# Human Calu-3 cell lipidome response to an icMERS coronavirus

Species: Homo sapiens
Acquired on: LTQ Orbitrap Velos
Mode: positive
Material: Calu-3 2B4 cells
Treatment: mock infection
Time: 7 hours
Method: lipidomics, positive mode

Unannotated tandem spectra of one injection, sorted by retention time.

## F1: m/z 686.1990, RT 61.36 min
strong (>30%): 343.016 341.018 221.084 357.068 361.026 359.029 355.070 342.018 431.087 149.045

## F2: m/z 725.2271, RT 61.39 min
strong (>30%): 364.315 681.509 365.256 666.551 707.761
medium (5-30%): 361.364 682.540 600.648 362.292 627.610

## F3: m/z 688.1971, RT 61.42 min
strong (>30%): 343.015 357.068 361.026 344.016 221.085 345.013 149.045 223.080 342.018 341.017

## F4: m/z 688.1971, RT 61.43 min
strong (>30%): 431.170 433.147 432.163
medium (5-30%): 430.198 357.146 343.083 429.171 359.116 344.049 358.106

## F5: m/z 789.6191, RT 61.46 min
strong (>30%): 183.976
medium (5-30%): 184.988
weak (<5%): 604.603 322.356 771.755 691.624

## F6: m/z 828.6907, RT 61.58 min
strong (>30%): 184.073
medium (5-30%): 164.008 785.546 687.569 120.966 489.238 335.331
weak (<5%): 705.580 185.077 665.587

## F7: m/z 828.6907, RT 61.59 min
strong (>30%): 785.667
medium (5-30%): 687.705 184.011 666.767 705.723 629.684 442.389
weak (<5%): 810.778 769.751 507.379

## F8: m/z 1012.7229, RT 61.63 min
strong (>30%): 1012.728
medium (5-30%): 850.675 851.679
weak (<5%): 852.684

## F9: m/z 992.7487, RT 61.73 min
strong (>30%): 974.835 975.893 932.773 810.667
medium (5-30%): 934.805 933.708 649.676 668.847 627.594 369.395

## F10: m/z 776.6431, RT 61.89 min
strong (>30%): 183.975
medium (5-30%): 652.633 184.956 776.646 185.969
weak (<5%): 733.693

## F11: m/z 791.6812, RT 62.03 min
strong (>30%): 184.039
medium (5-30%): 185.010
weak (<5%): 186.086 773.841 606.666 772.932 748.638 731.611

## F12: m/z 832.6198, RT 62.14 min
strong (>30%): 474.446 446.417
medium (5-30%): 814.733 359.294 472.455 387.355 420.391
weak (<5%): 691.674 647.695 633.732

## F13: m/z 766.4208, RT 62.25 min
strong (>30%): 723.595 707.565 668.670
medium (5-30%): 625.688 184.009 748.731 406.347 643.770
weak (<5%): 749.669 641.734

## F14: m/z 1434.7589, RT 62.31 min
strong (>30%): 1417.179 819.855 813.605 1128.620 1359.118 1010.818
medium (5-30%): 1374.635 1208.812 1349.975 962.909

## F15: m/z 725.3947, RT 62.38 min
strong (>30%): 351.400 708.365
medium (5-30%): 333.364 340.030 350.784
weak (<5%): 706.006 706.789

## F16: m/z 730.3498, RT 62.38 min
strong (>30%): 339.289
medium (5-30%): 730.352 367.320 392.293 294.315 184.073
weak (<5%): 364.262 109.101 121.101 247.241

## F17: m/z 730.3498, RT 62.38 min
strong (>30%): 392.286
medium (5-30%): 339.269 364.283 712.671 367.348

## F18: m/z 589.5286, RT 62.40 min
strong (>30%): 95.085 109.101 121.102 123.116 97.101 307.298 149.132 571.485 135.117 151.150

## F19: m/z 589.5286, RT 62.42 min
strong (>30%): 571.565
medium (5-30%): 572.630 307.354 531.540 529.424 289.292 553.598 449.424
weak (<5%): 573.519 421.509

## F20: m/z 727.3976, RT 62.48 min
strong (>30%): 710.406 351.387 353.352 352.344 709.726 668.599 333.395 341.991
medium (5-30%): 364.278 669.559

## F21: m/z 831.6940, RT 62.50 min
strong (>30%): 184.005 788.686 813.746
medium (5-30%): 669.763 690.719
weak (<5%): 787.733 668.807 708.699 414.313 772.639

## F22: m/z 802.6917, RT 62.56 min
strong (>30%): 183.998
medium (5-30%): 184.988 784.784 759.628 802.691 661.726
weak (<5%): 783.832

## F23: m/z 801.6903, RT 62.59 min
strong (>30%): 184.028
medium (5-30%): 660.727 783.802 184.924
weak (<5%): 659.745

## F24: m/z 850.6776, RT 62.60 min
strong (>30%): 184.074 850.675
weak (<5%): 667.622 125.000 185.077

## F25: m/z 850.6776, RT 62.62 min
strong (>30%): 709.742
medium (5-30%): 791.756 184.037 790.771
weak (<5%): 651.738

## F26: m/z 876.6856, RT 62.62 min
strong (>30%): 876.691 184.074
weak (<5%): 185.077 125.000

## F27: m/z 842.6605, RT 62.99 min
strong (>30%): 183.975 787.389
medium (5-30%): 657.673
weak (<5%): 783.689 824.805 731.274 782.687 680.822 799.709

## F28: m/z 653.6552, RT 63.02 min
strong (>30%): 635.683 595.622
medium (5-30%): 636.600 597.500 594.592 617.647 618.682
weak (<5%): 341.291 284.277 352.306

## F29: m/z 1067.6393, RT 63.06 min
strong (>30%): 899.457 955.519 843.394
medium (5-30%): 787.331 1011.582 900.460 956.521 844.397

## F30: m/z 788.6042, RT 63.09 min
strong (>30%): 184.000 647.629
medium (5-30%): 603.587 732.351
weak (<5%): 731.233 770.735

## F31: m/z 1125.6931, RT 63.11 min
strong (>30%): 1108.066 1067.652 1107.085 1066.072
medium (5-30%): 1051.364 1040.779 1065.322 782.258 1109.044 1060.215

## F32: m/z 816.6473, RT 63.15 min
strong (>30%): 183.962
medium (5-30%): 184.943 759.635 799.760
weak (<5%): 758.671 632.583 757.721 719.698 185.935

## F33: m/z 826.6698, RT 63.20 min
strong (>30%): 184.009 685.726 767.714 627.641
medium (5-30%): 766.700 725.717 221.967
weak (<5%): 808.870 728.773 184.841

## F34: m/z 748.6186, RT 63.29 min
strong (>30%): 184.011
medium (5-30%): 364.257 607.623 730.538 385.275
weak (<5%): 184.995

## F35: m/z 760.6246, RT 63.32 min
strong (>30%): 619.711
medium (5-30%): 184.056 421.426 420.437 422.416 393.386 365.344 742.726
weak (<5%): 392.393 364.335

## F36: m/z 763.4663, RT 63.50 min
strong (>30%): 184.073
medium (5-30%): 185.077 322.015 95.085 149.045 283.048 186.078
weak (<5%): 109.101 97.101 301.059

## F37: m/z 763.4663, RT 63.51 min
strong (>30%): 407.419 184.006 389.432 621.724 746.312
medium (5-30%): 622.721 506.157 322.033 283.033 508.158

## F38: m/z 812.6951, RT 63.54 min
strong (>30%): 184.073 650.645 207.998
medium (5-30%): 146.982 264.269 605.551 812.691 627.533 384.384 120.966

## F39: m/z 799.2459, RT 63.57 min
strong (>30%): 739.707 184.027
medium (5-30%): 740.637 738.661 657.714 781.855 755.647 780.836 658.774
weak (<5%): 615.767

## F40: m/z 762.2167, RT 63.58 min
strong (>30%): 620.672 183.970 282.996 505.131 507.120
medium (5-30%): 280.993 621.657 506.136 431.081 281.999

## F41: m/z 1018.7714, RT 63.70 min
strong (>30%): 1000.779 960.769 958.835 1001.687 522.730 523.682 856.725 497.673
medium (5-30%): 878.774 676.708

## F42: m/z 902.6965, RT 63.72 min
strong (>30%): 183.999 842.708 761.690
medium (5-30%): 843.687 884.855 592.527
weak (<5%): 883.852 885.838 841.687 719.695

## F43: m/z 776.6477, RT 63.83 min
strong (>30%): 183.957
medium (5-30%): 635.647 184.915 392.272
weak (<5%): 591.590 652.620 758.711 577.604

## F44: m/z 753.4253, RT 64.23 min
strong (>30%): 379.328 361.370
medium (5-30%): 339.965 736.399 735.685

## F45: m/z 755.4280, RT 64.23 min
strong (>30%): 379.400 381.438 738.419 380.433
medium (5-30%): 363.412 737.620 341.981 339.968 341.037 695.562

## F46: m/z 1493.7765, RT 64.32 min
strong (>30%): 891.714 873.597 893.536
medium (5-30%): 1476.398 877.584 1322.165 1353.132 1475.332 621.366 895.679

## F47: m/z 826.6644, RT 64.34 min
strong (>30%): 767.690 183.978 766.723
medium (5-30%): 627.682 783.651 685.711
weak (<5%): 765.735 725.601 664.794 808.962

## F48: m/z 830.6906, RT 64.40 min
strong (>30%): 183.967
medium (5-30%): 184.939 689.750 787.705 185.959 771.581 812.645

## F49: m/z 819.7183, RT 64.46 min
strong (>30%): 183.975
medium (5-30%): 184.955 801.777 185.967 819.720

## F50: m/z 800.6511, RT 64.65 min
strong (>30%): 184.018 740.690 741.693 659.723
medium (5-30%): 782.778 739.839
weak (<5%): 781.849 757.631 504.452 560.531

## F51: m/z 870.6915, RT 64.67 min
strong (>30%): 183.965
medium (5-30%): 811.641 852.796 827.602 810.618
weak (<5%): 769.589 851.917 685.653 812.742 606.500

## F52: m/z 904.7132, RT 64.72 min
strong (>30%): 183.959
medium (5-30%): 844.679 845.649 886.976 763.791 886.060 592.636 822.681 887.798 846.919

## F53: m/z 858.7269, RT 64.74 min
strong (>30%): 815.672
medium (5-30%): 474.420 840.875 717.688 673.667 816.739 799.692 183.957 496.499 771.710

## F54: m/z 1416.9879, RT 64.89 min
strong (>30%): 843.442 871.596 853.544 825.542 845.499 897.663
medium (5-30%): 817.464 879.713 869.806 1399.337

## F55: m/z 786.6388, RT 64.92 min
strong (>30%): 392.356 395.408
medium (5-30%): 474.448 420.394 768.750 364.343 423.451 184.046
weak (<5%): 367.439 645.705

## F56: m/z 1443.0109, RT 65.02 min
strong (>30%): 869.472 871.605 843.549 897.641 853.439 851.532
medium (5-30%): 879.575 825.590 895.428 717.461

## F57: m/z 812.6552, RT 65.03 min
strong (>30%): 474.464
medium (5-30%): 339.353 794.797 390.355 446.431 392.373
weak (<5%): 423.475 671.757 418.381 421.470

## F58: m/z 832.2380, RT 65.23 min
strong (>30%): 355.070 281.051 221.085 149.045 299.062
medium (5-30%): 341.018 184.073 415.037 285.010 359.029

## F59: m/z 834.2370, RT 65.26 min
strong (>30%): 221.085 149.045 281.051 285.010 355.070 299.062 184.073 357.068 120.966 225.043

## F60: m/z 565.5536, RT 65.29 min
strong (>30%): 309.340 297.292 253.191 291.348 183.150
medium (5-30%): 169.109 155.097 239.218 197.189 547.656
